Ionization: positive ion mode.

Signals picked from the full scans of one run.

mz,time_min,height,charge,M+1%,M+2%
230.889,0.04,3.7e3,-,-,-
316.055,0.05,4.9e3,-,-,-
167.013,0.08,1.4e4,-,-,-
282.907,0.09,3.1e3,-,-,-
255.003,0.10,4.3e3,-,-,-
275.990,0.13,3.4e3,-,-,-
325.919,0.14,3.1e3,-,-,-
255.000,0.17,4.3e3,-,-,-
271.916,0.18,3.7e3,-,-,-
230.893,0.20,3.9e3,-,-,-
177.950,0.21,3.6e3,-,-,-
195.960,0.22,4.3e3,-,-,-
220.169,0.24,3.7e3,-,-,-
147.990,0.24,3.2e3,-,-,-
338.951,0.24,3.6e3,-,-,-
357.083,0.26,4.0e3,-,-,-
259.143,0.26,2.7e4,-,-,-
139.989,0.26,1.9e4,-,-,-
301.115,0.26,1.8e4,-,-,-
303.114,0.26,1.4e4,-,-,-
322.142,0.26,1.2e4,-,-,-
261.140,0.26,9.7e3,-,-,-
299.116,0.26,7.0e3,-,-,-
98.962,0.26,5.5e3,-,-,-
324.136,0.26,4.4e3,-,-,-
293.122,0.27,7.6e3,1,15,-
230.889,0.27,4.4e3,-,-,-
271.920,0.27,3.7e3,-,-,-
232.930,0.29,7.3e3,-,-,-
215.224,0.30,2.3e4,-,-,-
369.685,0.30,4.4e3,2,40,-
257.131,0.30,3.4e3,-,-,-
244.168,0.30,1.0e4,-,-,-
199.613,0.30,1.0e4,3,31,-
274.968,0.30,9.1e3,-,-,-
100.548,0.30,8.4e3,-,-,-
171.102,0.30,7.3e3,2,19,-
186.037,0.30,4.9e3,-,-,-
126.998,0.30,4.4e3,-,-,-
318.027,0.30,4.0e3,1,35,-
141.052,0.31,2.9e4,-,-,-
146.031,0.31,2.6e4,-,-,-
169.048,0.31,2.4e4,-,-,-
262.010,0.31,1.8e4,-,-,-
261.014,0.31,1.8e4,-,-,-
198.942,0.31,1.7e4,1,19,-
82.014,0.31,1.6e4,-,-,-
178.121,0.31,1.6e4,-,-,-
239.969,0.31,1.6e4,-,-,-
109.077,0.31,1.5e4,-,-,-
151.036,0.31,1.4e4,1,17,-
303.039,0.31,1.4e4,-,-,-
372.262,0.31,1.1e4,1,18,-
124.042,0.31,1.0e4,-,-,-
126.102,0.31,9.9e3,-,-,-
125.037,0.31,9.3e3,-,-,-
186.635,0.31,9.3e3,-,-,-
275.987,0.31,7.3e3,-,-,-
216.953,0.31,7.2e3,-,-,-
341.104,0.31,6.3e3,-,-,-
168.566,0.31,4.6e3,-,-,-
323.093,0.31,4.4e3,-,-,-
300.079,0.31,4.3e3,-,-,-
240.968,0.31,4.0e3,-,-,-
170.047,0.31,4.0e3,-,-,-
206.620,0.31,3.9e3,-,-,-
245.237,0.31,3.9e3,-,-,-
202.632,0.31,3.6e3,-,-,-
197.620,0.31,3.4e3,-,-,-
299.045,0.31,1.3e4,-,-,-
222.153,0.31,4.4e3,-,-,-
84.080,0.32,2.3e4,-,-,-
432.204,0.32,1.1e4,-,-,-
399.147,0.32,5.9e3,-,-,-
304.897,0.32,2.3e4,-,-,-
443.130,0.32,1.8e4,-,-,-
436.948,0.32,1.6e4,-,-,-
337.010,0.32,1.5e4,-,-,-
169.096,0.32,1.1e4,-,-,-
321.036,0.32,9.9e3,-,-,-
540.974,0.32,9.5e3,-,-,-
572.926,0.32,8.9e3,-,-,-
448.178,0.32,7.1e3,-,-,-
391.117,0.32,7.1e3,-,-,-
327.055,0.32,6.4e3,-,-,-
503.243,0.32,4.7e3,-,-,-
510.956,0.33,2.7e4,-,-,-
526.929,0.33,2.3e4,-,-,-
291.016,0.33,2.2e4,-,-,-
459.105,0.33,2.1e4,-,-,-
494.982,0.33,1.3e4,-,-,-
376.976,0.33,1.2e4,-,-,-
189.162,0.33,1.2e4,-,-,-
361.002,0.33,1.1e4,-,-,-
442.966,0.33,1.0e4,-,-,-
475.078,0.33,1.0e4,-,-,-
472.824,0.33,9.3e3,-,-,-
596.916,0.33,9.2e3,-,-,-
322.869,0.33,9.2e3,-,-,-
662.906,0.33,8.0e3,-,-,-
